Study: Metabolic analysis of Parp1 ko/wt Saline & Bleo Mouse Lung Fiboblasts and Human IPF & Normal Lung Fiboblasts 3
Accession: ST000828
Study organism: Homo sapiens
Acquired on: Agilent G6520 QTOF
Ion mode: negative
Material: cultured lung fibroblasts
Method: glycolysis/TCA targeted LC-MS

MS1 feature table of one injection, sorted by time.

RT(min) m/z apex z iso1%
2.03 832.600 1.6e3 1 57
2.03 604.477 1.5e3 - -
2.03 688.537 1.3e3 - -
2.03 787.592 1.2e3 - -
2.03 621.451 1.0e3 - -
2.03 856.601 1.0e3 - -
2.03 898.623 8.4e2 - -
2.03 876.614 8.3e2 - -
2.05 622.540 3.2e3 - -
2.05 742.532 2.5e3 - -
2.05 772.534 2.4e3 1 61
2.05 849.614 1.7e3 - -
2.05 697.503 1.3e3 - -
2.05 857.669 1.0e3 - -
2.07 731.577 3.2e3 - -
2.07 601.479 2.8e3 - -
2.07 726.560 2.8e3 - -
2.07 659.523 2.6e3 1 54
2.07 649.494 2.5e3 - -
2.07 462.293 2.2e3 - -
2.07 647.461 2.2e3 - -
2.07 710.640 2.1e3 - -
2.07 724.640 2.1e3 - -
2.07 642.573 1.9e3 - -
2.07 658.544 1.7e3 - -
2.07 632.595 1.7e3 - -
2.07 715.548 1.7e3 - -
2.07 414.283 1.6e3 - -
2.07 635.460 1.6e3 - -
2.07 782.643 1.4e3 - -
2.07 725.634 1.3e3 - -
2.07 614.532 1.3e3 - -
2.07 734.656 1.2e3 - -
2.08 582.511 2.0e3 1 47
2.08 717.538 1.9e3 - -
2.08 689.540 1.6e3 - -
2.08 697.492 1.5e3 - -
2.08 815.586 1.4e3 - -
2.08 280.239 1.3e3 - -
2.08 661.502 1.3e3 - -
2.08 605.471 1.2e3 - -
2.08 441.306 1.1e3 - -
2.08 633.445 1.1e3 - -
2.08 554.509 1.1e3 - -
2.08 859.678 9.7e2 - -
2.08 756.561 8.9e2 - -
2.10 286.224 2.7e3 - -
2.10 305.246 2.4e3 - -
2.10 828.603 2.0e3 - -
2.10 590.540 1.8e3 - -
2.10 623.524 1.7e3 - -
2.10 331.262 1.5e3 - -
2.10 562.519 1.5e3 - -
2.10 786.589 1.2e3 - -
2.10 639.523 1.1e3 - -
2.10 713.551 8.7e2 - -
2.10 691.555 8.2e2 - -
2.12 631.490 3.1e3 1 41
2.12 564.533 3.0e3 1 39
2.12 309.223 1.8e3 - -
2.12 616.476 1.7e3 - -
2.12 440.306 1.4e3 - -
2.12 648.466 1.2e3 - -
2.12 773.543 1.1e3 - -
2.12 695.309 1.1e3 - -
2.12 466.322 1.0e3 - -
2.12 755.592 8.4e2 - -
2.13 429.370 3.1e3 1 32
2.13 387.274 2.2e3 - -
2.13 391.261 2.1e3 - -
2.13 329.245 1.6e3 - -
2.13 807.590 1.3e3 - -
2.13 592.562 1.3e3 - -
2.13 720.643 1.2e3 - -
2.13 672.479 1.2e3 - -
2.13 1034.992 7.6e2 - -
2.15 578.335 2.0e3 - -
2.15 464.306 1.1e3 - -
2.15 447.194 1.1e3 - -
2.15 633.601 8.0e2 - -
2.17 645.452 1.3e3 - -
2.17 669.567 1.1e3 - -
2.17 443.246 9.8e2 - -
2.18 154.946 9.4e2 - -
2.20 414.289 2.0e3 - -
2.20 495.096 1.8e3 - -
2.20 810.659 1.7e3 - -
2.20 373.295 1.3e3 - -
2.20 812.547 1.1e3 - -
2.20 449.065 1.0e3 - -
2.20 688.559 9.4e2 - -
2.22 465.320 2.7e3 - -
2.22 336.326 2.2e3 - -
2.22 826.598 2.2e3 - -
2.22 301.035 2.0e3 - -
2.22 620.593 1.9e3 1 45
2.22 433.073 1.8e3 - -
2.22 185.112 1.8e3 - -
2.22 309.219 1.7e3 - -
2.22 375.041 1.6e3 - -
